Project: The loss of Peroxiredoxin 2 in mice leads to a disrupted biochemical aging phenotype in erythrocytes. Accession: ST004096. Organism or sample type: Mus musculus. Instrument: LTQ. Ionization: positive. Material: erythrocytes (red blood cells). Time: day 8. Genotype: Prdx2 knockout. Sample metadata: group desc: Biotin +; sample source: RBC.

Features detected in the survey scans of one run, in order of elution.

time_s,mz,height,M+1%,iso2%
368,639.5,2.1e4,-,-
368,679.9,1.9e4,-,-
368,600.1,1.8e4,-,-
368,141.2,1.1e4,-,-
369,874.6,4.7e4,-,-
369,505.2,4.2e4,-,-
369,308.0,3.9e4,-,-
369,798.4,3.8e4,-,-
369,866.9,3.6e4,-,-
369,489.5,3.4e4,-,-
369,717.3,3.2e4,-,-
369,482.0,2.6e4,-,-
369,904.4,2.5e4,-,-
369,664.5,2.5e4,-,-
369,746.5,2.3e4,-,-
369,352.4,2.3e4,-,-
369,170.2,2.2e4,-,-
369,260.1,1.9e4,-,-
369,320.1,1.9e4,-,-
369,753.4,1.6e4,-,-
369,483.0,8.2e4,-,-
369,876.5,7.8e4,69,27
369,329.8,7.6e4,-,-
369,615.5,6.3e4,48,-
369,820.2,6.0e4,-,-
369,875.6,4.4e4,-,-
369,873.8,4.2e4,-,-
369,799.8,3.9e4,-,-
369,377.3,3.2e4,-,-
369,890.1,3.0e4,-,-
369,467.0,2.9e4,-,-
369,403.6,2.9e4,-,-
369,773.4,2.6e4,-,-
369,712.5,2.6e4,-,-
369,245.1,2.6e4,-,-
369,556.3,2.5e4,-,-
369,610.3,2.3e4,-,-
369,710.5,2.2e4,-,-
369,535.3,2.1e4,-,-
369,493.1,1.8e4,-,-
369,619.5,1.7e4,-,-
369,371.3,1.7e4,-,-
370,164.1,8.9e4,-,-
370,593.7,6.1e4,-,-
370,414.1,5.9e4,-,-
370,400.4,5.3e4,-,-
370,567.7,4.1e4,-,-
370,707.2,4.1e4,-,-
370,232.1,4.0e4,-,-
370,399.2,3.9e4,-,-
370,368.3,3.5e4,-,-
370,297.1,3.1e4,-,-
370,899.5,3.0e4,-,-
370,415.1,2.9e4,-,-
370,663.6,2.6e4,-,-
370,633.1,2.6e4,-,-
370,635.3,2.3e4,-,-
370,891.4,2.3e4,-,-
370,525.3,2.1e4,-,-
370,698.2,2.1e4,-,-
370,886.6,2.1e4,-,-
370,565.0,2.0e4,-,-
370,883.7,1.9e4,-,-
370,677.5,1.7e4,-,-
370,894.5,1.4e4,-,-
370,654.2,1.3e4,-,-
370,413.5,7.4e4,-,-
370,705.3,6.6e4,-,-
370,223.0,6.5e4,-,-
370,510.1,6.1e4,32,-
370,312.4,5.8e4,-,-
370,313.4,4.6e4,-,-
370,720.5,4.1e4,-,-
370,286.3,3.8e4,-,-
370,404.5,3.7e4,-,-
370,189.1,3.6e4,-,-
370,386.3,3.5e4,-,-
370,509.0,3.2e4,-,-
370,318.9,3.2e4,-,-
370,288.1,3.1e4,-,-
370,314.4,3.1e4,-,-
370,540.4,3.1e4,-,-
370,924.6,2.5e4,84,-
370,276.1,2.4e4,-,-
370,748.6,2.3e4,-,-
370,923.7,2.2e4,-,-
370,711.9,2.2e4,-,-
370,574.0,2.0e4,-,-
370,577.3,2.0e4,-,-
370,388.4,2.0e4,-,-
370,238.0,2.0e4,-,-
370,564.3,1.9e4,-,-
370,513.2,1.8e4,-,-
370,645.1,1.7e4,-,-
370,683.4,1.5e4,-,-
371,226.2,6.6e4,-,-
371,278.3,6.0e4,-,-
371,479.4,5.6e4,-,-
371,549.4,5.3e4,-,-
371,508.3,5.2e4,-,-
371,450.2,4.4e4,-,-
371,843.8,4.0e4,-,-
371,271.0,3.6e4,-,-
371,283.1,3.6e4,-,-
371,672.7,3.2e4,-,-
371,902.4,3.2e4,-,-
371,430.4,2.3e4,-,-
371,903.7,2.2e4,-,-
371,848.9,2.0e4,-,-
371,452.2,2.0e4,-,-
371,471.4,1.5e4,-,-
371,481.2,1.2e4,-,-
371,479.1,5.9e4,-,-
371,211.0,5.5e4,-,-
371,832.6,5.4e4,-,-
371,406.8,4.4e4,-,-
371,296.3,3.8e4,-,-
371,402.4,3.5e4,-,-
371,273.2,3.1e4,-,-
371,241.2,3.1e4,-,-
371,723.4,2.6e4,-,-
371,884.2,2.5e4,-,-
371,661.1,1.8e4,-,-
371,277.1,1.8e4,-,-
371,658.6,1.7e4,-,-
371,643.8,1.0e4,-,-
371,427.1,8.2e4,-,-
371,809.7,8.0e4,-,-
371,840.3,7.4e4,-,-
371,851.8,6.9e4,-,-
371,495.4,5.9e4,-,-
371,808.5,5.7e4,-,-
371,318.2,3.7e4,-,-
371,766.3,3.6e4,-,-
371,836.8,3.3e4,-,-
371,730.9,3.1e4,-,-
371,389.2,3.1e4,-,-
371,838.1,2.9e4,-,-
371,162.3,2.8e4,-,-
371,524.0,2.7e4,-,-
371,258.1,2.3e4,-,-
371,749.6,2.3e4,-,-
371,244.3,2.1e4,-,-
371,873.4,2.1e4,-,-
371,289.1,2.0e4,-,-
371,670.3,1.9e4,-,-
371,759.3,1.9e4,-,-
371,897.6,1.9e4,-,-
372,407.6,7.9e4,-,-
372,280.1,5.1e4,-,-
372,527.2,4.8e4,-,-
372,706.3,4.8e4,-,-
372,332.0,4.0e4,-,-
372,334.1,3.6e4,-,-
372,511.0,3.4e4,-,-
372,343.3,2.8e4,-,-
372,284.4,2.8e4,-,-
372,290.1,2.4e4,-,-
372,695.4,2.3e4,-,-
372,771.6,2.1e4,-,-
372,907.4,2.0e4,-,-
372,264.1,1.9e4,-,-
372,327.5,1.8e4,-,-
372,376.5,1.6e4,-,-
372,676.2,1.6e4,-,-
372,347.4,1.2e4,-,-
372,689.4,8.0e4,44,-
372,364.5,6.0e4,-,-
372,379.6,5.2e4,-,-
372,382.2,4.9e4,-,-
372,294.2,3.9e4,-,-
372,756.3,3.8e4,-,-
372,506.2,3.3e4,-,-
372,300.2,3.2e4,-,-
372,822.4,3.2e4,-,-
372,755.3,3.0e4,-,-
372,823.5,2.9e4,-,-
372,261.2,2.7e4,-,-
372,387.5,2.6e4,-,-
372,752.3,2.0e4,-,-
372,650.6,2.0e4,-,-
372,378.3,1.8e4,-,-
372,758.7,1.8e4,-,-
372,539.4,1.7e4,-,-
373,392.1,5.7e4,-,-
373,301.1,4.1e4,-,-
373,448.2,3.9e4,-,-
373,507.3,3.9e4,-,-
373,750.4,3.7e4,-,-
373,640.3,3.6e4,-,-
373,293.3,3.4e4,-,-
373,365.7,3.0e4,-,-
373,291.1,2.9e4,-,-
373,841.1,2.9e4,75,-
373,491.6,2.8e4,-,-
373,530.0,2.6e4,-,-
373,768.6,2.5e4,-,-
373,345.2,2.4e4,-,-
373,415.4,2.3e4,-,-
373,572.2,2.1e4,-,-
373,265.1,2.0e4,-,-
373,716.2,1.8e4,-,-
373,551.6,1.6e4,-,-
373,667.2,8.2e4,39,-
373,849.9,4.9e4,-,-
373,361.4,4.1e4,-,-
373,582.5,3.8e4,-,-
373,295.0,3.5e4,-,-
373,519.6,3.2e4,-,-
373,531.1,2.9e4,-,-
373,310.1,2.7e4,-,-
373,269.2,2.7e4,-,-
373,456.2,2.6e4,-,-
373,843.3,2.0e4,-,-
373,537.1,2.0e4,-,-
373,370.3,1.8e4,-,-
373,623.6,1.8e4,-,-
373,585.9,1.6e4,-,-
373,654.5,1.5e4,-,-
373,475.2,1.5e4,-,-
373,856.3,7.4e4,-,-
373,498.2,3.5e4,-,-
373,344.0,3.3e4,-,-
373,700.5,3.0e4,-,-
373,868.4,2.8e4,72,-
373,772.3,2.7e4,-,-
373,317.2,2.7e4,-,-
373,284.0,2.6e4,-,-
373,739.9,2.1e4,-,-
373,900.1,2.0e4,-,-
373,316.2,2.0e4,-,-
373,459.2,1.9e4,-,-
373,137.2,1.1e4,-,-
374,862.4,6.8e4,68,-
374,304.0,5.4e4,-,-
374,861.4,5.3e4,-,-
374,240.1,3.5e4,-,-
374,405.5,3.2e4,-,-
374,317.8,3.2e4,-,-
374,254.1,2.5e4,-,-
374,381.7,2.5e4,-,-
374,796.5,2.3e4,-,-
374,903.4,2.2e4,-,-
374,919.8,2.2e4,-,-
374,913.3,1.8e4,-,-
374,693.8,1.5e4,-,-
374,834.2,7.5e4,-,-
374,439.2,7.5e4,-,-
374,409.5,7.0e4,-,-
374,827.3,6.7e4,-,-
374,356.3,5.9e4,-,-
374,412.7,5.9e4,-,-
374,212.1,5.3e4,-,-
374,533.7,4.0e4,-,-
374,103.2,3.8e4,-,-
374,100.2,3.7e4,-,-
374,252.0,3.3e4,-,-
374,524.5,3.2e4,-,-
374,363.0,3.1e4,-,-
374,525.2,3.1e4,-,-
374,233.1,3.0e4,-,-
374,259.1,2.8e4,-,-
374,904.2,2.6e4,-,-
374,242.0,2.4e4,-,-
374,237.1,2.4e4,-,-
374,707.9,2.3e4,-,-
374,523.2,2.3e4,-,-
374,714.3,2.3e4,-,-
374,386.6,2.1e4,-,-
374,550.5,1.8e4,-,-
374,632.7,1.8e4,-,-
374,262.1,1.7e4,-,-
374,476.8,1.7e4,-,-
374,369.5,1.7e4,-,-
374,841.4,1.5e4,-,-
374,909.5,1.4e4,-,-
374,627.7,1.2e4,-,-
375,824.7,8.1e4,-,-
375,445.3,7.6e4,-,-
375,519.2,5.1e4,-,-
375,213.0,4.7e4,-,-
375,268.1,4.6e4,-,-
375,719.9,3.4e4,-,-
375,561.5,3.1e4,-,-
375,887.4,3.0e4,-,-
375,922.2,2.8e4,-,-
375,281.1,2.8e4,-,-
375,482.5,2.5e4,-,-
375,743.4,2.1e4,-,-
375,462.3,1.9e4,-,-
375,518.1,1.7e4,-,-
375,664.4,1.7e4,-,-
375,351.7,1.4e4,-,-
375,810.1,6.1e4,-,-
375,851.2,6.1e4,-,-
375,860.8,6.0e4,-,-
375,438.2,5.0e4,-,-
375,839.4,4.6e4,-,-
375,547.0,3.3e4,-,-
375,532.9,3.2e4,-,-
375,328.0,3.0e4,-,-
375,797.4,2.7e4,-,-
375,548.4,2.6e4,-,-
375,867.2,2.6e4,-,-
375,885.5,2.5e4,-,-
375,398.1,2.4e4,-,-
375,754.2,2.3e4,-,-
375,242.8,2.2e4,-,-
375,681.1,2.1e4,-,-
375,762.4,2.1e4,-,-
375,747.9,1.8e4,-,-
375,499.3,1.7e4,-,-
375,372.6,1.7e4,-,-
375,699.5,1.6e4,-,-
375,639.4,1.5e4,-,-
375,477.9,8.4e4,-,-
375,468.0,5.5e4,39,-
375,432.4,5.3e4,-,-
375,302.1,4.7e4,-,-
375,447.2,4.1e4,-,-
375,671.0,3.7e4,-,-
375,464.2,3.7e4,-,-
375,650.2,3.7e4,57,-
375,888.2,3.6e4,-,-
375,450.0,3.5e4,-,-
375,780.5,3.5e4,-,-
375,817.7,3.4e4,-,-
375,504.4,3.4e4,-,-
375,318.8,3.2e4,-,-
375,520.2,3.1e4,-,-
375,528.4,2.7e4,-,-
375,886.3,2.7e4,-,-
375,457.3,2.5e4,-,-
375,270.1,2.5e4,-,-
375,497.2,2.2e4,-,-
375,526.3,2.2e4,-,-
375,368.1,2.1e4,-,-
375,480.0,2.1e4,-,-
375,366.2,1.9e4,-,-
375,778.6,1.9e4,-,-
375,557.4,1.9e4,-,-
375,587.5,1.9e4,-,-
375,914.6,1.9e4,-,-
375,577.3,1.7e4,-,-
375,415.0,1.7e4,-,-
375,894.2,1.4e4,-,-
375,918.1,1.3e4,-,-
375,637.3,1.2e4,-,-
376,807.5,7.6e4,-,-
376,306.3,6.5e4,-,-
376,890.5,3.7e4,58,-
376,740.4,3.4e4,-,-
376,739.4,3.3e4,-,-
376,221.0,3.0e4,-,-
376,286.0,3.0e4,-,-
376,529.2,2.8e4,-,-
376,524.0,2.8e4,-,-
376,228.1,2.7e4,-,-
376,530.5,2.7e4,-,-
376,726.3,2.2e4,-,-
376,628.4,2.1e4,-,-
376,388.2,2.1e4,-,-
376,492.9,2.1e4,-,-
376,263.1,1.9e4,-,-
376,345.3,1.9e4,-,-
376,373.4,1.9e4,-,-
376,370.0,1.8e4,-,-
376,641.2,1.7e4,-,-
376,451.9,1.6e4,-,-
376,575.3,1.5e4,-,-
376,648.3,1.5e4,-,-
376,486.3,1.3e4,-,-
376,925.5,1.2e4,-,-
376,705.7,7.8e4,-,-
376,183.1,5.3e4,-,-
376,874.4,4.3e4,-,-
376,282.4,3.7e4,-,-
376,235.0,2.9e4,-,-
376,443.4,2.8e4,-,-
376,698.0,2.7e4,-,-
376,453.1,2.4e4,-,-
376,720.4,2.2e4,-,-
376,800.8,2.2e4,-,-
376,496.2,2.1e4,-,-
376,866.3,2.1e4,-,-
376,802.8,2.0e4,-,-
376,535.9,1.8e4,-,-
376,343.5,1.7e4,-,-
376,501.7,1.6e4,-,-
376,371.4,1.6e4,-,-
376,266.1,1.5e4,-,-
376,759.9,1.4e4,-,-
376,541.3,1.4e4,-,-
377,234.0,7.6e4,-,-
377,850.6,4.1e4,-,-
377,312.8,3.1e4,-,-
377,873.8,2.8e4,-,-
377,846.5,2.5e4,-,-
377,772.5,2.4e4,-,-
377,483.8,2.4e4,-,-
